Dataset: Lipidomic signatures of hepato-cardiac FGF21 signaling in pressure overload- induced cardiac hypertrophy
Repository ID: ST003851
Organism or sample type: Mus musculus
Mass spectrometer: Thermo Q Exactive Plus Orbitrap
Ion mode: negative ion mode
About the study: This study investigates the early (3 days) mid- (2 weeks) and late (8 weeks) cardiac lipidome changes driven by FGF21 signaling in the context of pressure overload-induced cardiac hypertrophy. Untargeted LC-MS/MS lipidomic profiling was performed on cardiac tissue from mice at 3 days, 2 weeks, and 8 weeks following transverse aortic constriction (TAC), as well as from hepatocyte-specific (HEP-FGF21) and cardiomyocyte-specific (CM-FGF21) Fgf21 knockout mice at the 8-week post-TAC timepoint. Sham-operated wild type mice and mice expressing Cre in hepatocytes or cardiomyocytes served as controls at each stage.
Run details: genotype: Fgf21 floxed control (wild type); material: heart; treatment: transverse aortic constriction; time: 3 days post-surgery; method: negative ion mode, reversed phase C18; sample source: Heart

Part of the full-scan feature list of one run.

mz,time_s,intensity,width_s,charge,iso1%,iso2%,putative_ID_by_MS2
258.901,30,1.5e6,25,1,2,-,
180.972,33,1.8e6,6,-,-,-,
206.988,33,3.9e5,6,-,-,-,
159.974,35,1.9e6,8,1,5,-,
156.980,35,7.4e5,8,-,-,-,
515.018,35,4.6e5,13,-,-,-,
160.973,35,4.5e5,8,-,-,-,
221.025,35,3.8e5,9,-,-,-,
272.959,37,1.1e7,6,1,23,29,
159.978,37,4.7e6,8,-,-,-,
160.975,37,4.2e6,8,-,-,-,
160.934,37,1.2e6,6,-,-,-,
202.982,37,5.6e5,8,-,-,-,
187.097,37,3.7e5,8,-,-,-,
307.907,39,8.6e5,12,-,-,-,
386.940,39,8.0e5,7,1,27,37,
258.901,41,3.1e6,7,1,3,2,
198.864,41,8.6e5,21,-,-,-,
215.845,41,3.7e5,6,-,-,-,
201.858,43,1.9e6,20,-,-,-,
158.977,44,8.2e6,7,-,-,-,
309.171,44,4.1e5,6,1,24,-,
293.176,45,2.7e7,5,1,18,1,
200.858,45,8.5e6,21,-,-,-,
431.184,45,4.2e6,6,1,20,3,
236.105,45,3.6e6,5,1,14,1,
393.102,45,2.4e6,4,1,12,2,
221.154,45,1.7e6,5,1,17,-,
265.148,45,6.0e5,6,1,12,-,
297.153,45,5.7e5,6,1,17,4,
220.146,45,5.0e5,5,1,12,-,
202.856,45,4.8e5,10,-,-,-,
207.138,46,2.8e6,5,1,15,-,
239.129,46,1.6e6,5,1,13,-,
195.138,46,7.5e5,5,1,16,-,
258.901,47,3.1e6,12,-,-,-,
259.901,48,6.7e5,20,-,-,-,
311.169,49,1.6e6,7,1,17,4,
388.156,50,3.9e5,6,1,27,-,
199.850,52,8.6e5,11,1,21,7,
215.845,54,4.2e5,14,-,-,-,
325.185,55,1.6e6,7,1,19,5,C18H29O3S-
612.331,56,1.4e7,6,1,34,6,LPC 22:6; C30H50NO7P [M+HCOO]-
524.270,57,3.9e5,8,1,33,-,
524.279,59,8.5e6,6,1,29,5,LPE 22:6; C27H44NO7P [M-H]-
508.268,59,1.5e6,9,1,24,4,
588.331,59,3.6e6,7,1,34,7,LPC 20:4; C28H50NO7P [M+HCOO]-
538.316,60,7.0e5,7,1,25,-,
552.274,60,6.3e5,6,1,37,-,
193.926,60,4.8e5,26,-,-,-,
253.217,60,4.0e5,6,1,21,-,
500.279,62,9.3e5,6,1,28,5,
564.331,62,1.7e7,8,1,28,5,LPC 18:2; C26H50NO7P [M+HCOO]-
339.200,64,8.5e5,8,-,-,-,
486.344,64,4.8e5,7,1,32,-,
476.279,64,8.3e5,7,1,22,-,LPE 18:2; C23H44NO7P [M-H]-
297.244,64,4.6e5,7,1,19,-,
279.233,64,3.7e5,6,1,19,-,
174.955,65,1.2e6,116,-,-,-,
590.347,68,7.5e5,9,1,35,7,LPC 20:3; C28H52NO7P [M+HCOO]-
258.901,68,2.3e6,10,1,3,2,
464.279,71,3.4e6,7,1,22,3,
193.926,73,4.9e5,5,-,-,-,
473.283,75,6.6e5,7,1,27,-,C28H42O4P-
480.310,75,1.7e6,7,1,23,3,
540.331,76,8.6e7,7,1,26,5,
1035.664,76,1.5e6,6,1,59,17,
689.260,76,7.3e5,8,1,28,10,
193.926,76,5.5e5,3,-,-,-,
688.262,76,4.9e5,8,-,-,-,
654.309,76,4.6e5,7,1,39,13,
566.347,79,8.2e6,11,1,29,5,LPC 18:1; C26H52NO7P [M+HCOO]-
342.856,79,4.5e5,17,-,-,-,
452.279,80,2.9e6,7,1,22,3,LPE 16:0; C21H44NO7P [M-H]-
193.926,80,4.9e5,31,-,-,-,
281.249,80,8.0e5,7,1,19,-,
258.901,81,8.7e5,2,-,-,-,
470.349,81,8.5e5,7,1,30,6,
478.294,83,1.0e6,7,1,24,-,
524.336,87,4.5e5,7,-,-,-,
259.901,88,5.1e5,24,-,-,-,
554.347,90,1.7e6,8,1,26,5,
526.352,90,5.1e5,8,-,-,-,
258.901,90,2.4e6,23,-,-,-,
436.284,92,1.2e6,7,1,22,3,
462.300,97,5.4e5,7,1,24,5,
200.858,98,6.3e6,24,-,-,-,
198.864,98,6.9e5,24,-,-,-,
202.856,98,3.6e5,23,-,-,-,
201.858,101,1.4e6,24,-,-,-,
199.850,102,7.4e5,23,-,-,-,
508.341,107,9.1e5,8,1,32,5,C25H51NO7P-
1091.727,107,8.6e5,6,-,-,-,
568.362,108,6.1e7,8,1,30,5,LPC 18:0; C26H54NO7P [M+HCOO]-
717.291,108,6.0e5,8,1,35,14,
1092.730,109,5.3e5,6,-,-,-,
716.294,109,4.3e5,8,-,-,-,
480.310,115,5.2e6,7,1,26,3,
427.159,115,9.0e5,6,1,18,-,
199.850,116,6.1e5,7,-,-,-,
159.974,121,6.8e5,11,1,8,-,
259.901,121,5.4e5,34,-,-,-,
403.159,124,4.1e5,7,1,15,-,
582.379,131,9.5e5,9,1,28,6,LPC 19:0; C27H56NO7P [M+HCOO]-
464.315,134,7.6e5,8,1,24,4,
379.159,135,4.7e5,6,1,13,-,
199.850,156,7.2e5,49,-,-,-,
465.305,157,8.6e5,8,1,28,5,
596.394,160,6.9e5,8,1,30,6,LPC 20:0; C28H58NO7P [M+HCOO]-
355.159,174,1.1e6,6,1,12,-,
258.901,178,4.3e6,5,1,3,-,
723.596,179,7.4e5,6,1,46,12,
311.169,179,4.0e5,5,1,15,-,
158.974,180,1.8e7,6,1,3,3,
457.227,180,9.3e6,5,1,27,3,
381.175,180,2.6e6,4,1,12,-,
159.974,180,2.0e6,6,1,9,-,
156.980,180,8.2e5,6,-,-,-,
342.856,180,7.0e5,7,-,-,-,
341.858,180,5.6e5,7,-,-,-,
455.233,180,3.6e5,5,1,23,-,
325.185,181,4.4e5,7,1,20,-,C18H29O3S-
557.152,182,4.3e5,7,1,34,-,
200.858,182,1.2e7,9,-,-,-,
258.901,182,4.4e6,4,-,-,-,
201.858,182,2.6e6,9,1,5,3,
259.901,182,9.5e5,9,1,9,-,
202.856,182,6.8e5,8,-,-,-,
198.864,183,1.2e6,9,-,-,-,
256.906,183,4.1e5,9,-,-,-,
624.425,215,3.8e5,7,1,32,-,
865.504,217,3.9e6,5,1,54,15,
407.248,219,3.1e6,5,1,11,7,
841.504,228,4.5e5,6,1,54,16,C48H75O10P [M-H]-
383.191,230,8.6e5,5,1,12,-,
867.520,232,4.4e5,6,1,51,15,
817.504,236,2.6e6,7,1,48,13,C46H75O10P [M-H]-
199.850,248,8.4e5,101,-,-,-,
769.504,257,6.1e5,7,1,50,14,PG 36:4; C42H75O10P [M-H]-
846.530,259,8.0e5,8,1,50,14,
896.547,260,4.7e5,7,1,57,15,PC 42:11; C50H78NO8P [M+HCOO]-
872.546,272,2.8e6,8,1,56,16,PC 40:9; C48H78NO8P [M+HCOO]-
819.520,281,2.1e6,6,1,47,14,PG 40:7; C46H77O10P [M-H]-
652.457,281,4.2e5,8,1,32,8,LPC 24:0; C32H66NO7P [M+HCOO]-
922.562,287,5.4e6,7,1,57,18,PC 44:12; C52H80NO8P [M+HCOO]-
784.494,288,3.7e6,7,1,50,13,PE 40:9; C45H72NO8P [M-H]-
798.530,288,5.0e5,9,1,47,13,
844.515,290,4.3e5,8,1,46,-,
212.910,290,4.0e5,134,-,-,-,
848.546,291,1.5e6,8,1,56,14,
258.901,291,1.4e6,7,-,-,-,
719.536,292,6.7e5,7,1,38,10,SM 32:1;O2; C37H75N2O6P [M+HCOO]-
215.845,294,5.1e5,42,-,-,-,
822.531,296,9.6e6,7,1,49,-,PC 36:6; C44H76NO8P [M+HCOO]-
881.520,300,2.3e6,7,1,50,16,PI 38:6; C47H79O13P [M-H]-
258.901,301,1.3e6,11,-,-,-,
824.546,302,1.9e6,8,1,49,14,
745.552,304,3.9e6,7,1,40,10,SM 34:2;O2; C39H77N2O6P [M+HCOO]-
834.509,304,1.7e6,7,1,54,16,PE 44:12; C49H74NO8P [M-H]-
186.103,304,5.5e5,281,-,-,-,
898.562,307,3.3e6,7,1,53,15,PC 42:10; C50H80NO8P [M+HCOO]-
760.493,308,4.1e5,8,1,54,14,PE 38:7; C43H72NO8P [M-H]-
907.536,309,6.9e5,9,1,50,21,
342.856,311,5.4e5,18,-,-,-,
771.519,311,1.0e6,8,1,39,12,
341.858,311,3.6e5,19,-,-,-,
848.546,312,1.8e7,10,1,51,15,PC 38:7; C46H78NO8P [M+HCOO]-
924.578,313,9.9e5,7,1,55,17,PC 44:11; C52H82NO8P [M+HCOO]-
734.478,315,1.5e6,7,1,46,10,C41H70NO8P [M-H]-
798.530,316,8.9e5,6,1,47,13,PC 34:4; C42H76NO8P [M+HCOO]-
857.520,319,2.2e6,8,1,48,14,
988.538,321,3.7e5,13,-,-,-,
874.561,323,1.1e8,9,1,54,16,
768.498,323,1.6e6,7,1,40,12,
793.503,323,1.0e6,8,-,-,-,
814.540,323,7.2e5,8,1,59,-,C47H78NO8P [M-H]-
794.507,325,5.3e5,7,1,24,11,
760.493,326,6.5e6,8,1,47,12,PE 38:7; C43H72NO8P [M-H]-
810.509,326,1.4e6,6,1,55,15,PE 42:10; C47H74NO8P [M-H]-
1023.491,326,4.5e5,19,-,-,-,
883.535,330,3.2e6,9,1,52,15,
774.530,330,1.6e6,10,1,47,14,PC 32:2; C40H76NO8P [M+HCOO]-
833.520,331,1.2e6,10,-,-,-,PI 34:2; C43H79O13P [M-H]-
848.546,332,2.1e6,10,1,49,13,PC 38:7; C46H78NO8P [M+HCOO]-
834.523,333,6.3e5,9,-,-,-,
733.551,334,1.8e6,7,1,42,10,SM 33:1;O2; C38H77N2O6P [M+HCOO]-
836.525,334,4.3e5,5,1,62,14,C49H76NO8P [M-H]-
342.856,336,4.2e5,12,-,-,-,
200.858,338,7.2e5,15,-,-,-,
836.546,339,9.5e6,7,1,50,14,
859.535,343,2.3e6,9,1,52,13,PI 36:3; C45H81O13P [M-H]-
935.438,343,1.2e6,13,1,56,-,
820.514,344,2.5e6,10,1,54,13,
769.503,345,4.5e5,9,1,50,-,PG 36:4; C42H75O10P [M-H]-
786.509,346,6.6e7,9,1,49,14,
886.434,346,3.4e6,6,1,59,19,
850.561,348,1.1e7,10,1,53,16,PC 38:6; C46H80NO8P [M+HCOO]-
900.577,348,1.2e6,9,1,54,18,PC 42:9; C50H82NO8P [M+HCOO]-
824.546,350,3.5e6,10,1,51,14,PC 36:5; C44H78NO8P [M+HCOO]-
800.546,350,5.0e6,13,1,47,12,PC 34:3; C42H78NO8P [M+HCOO]-
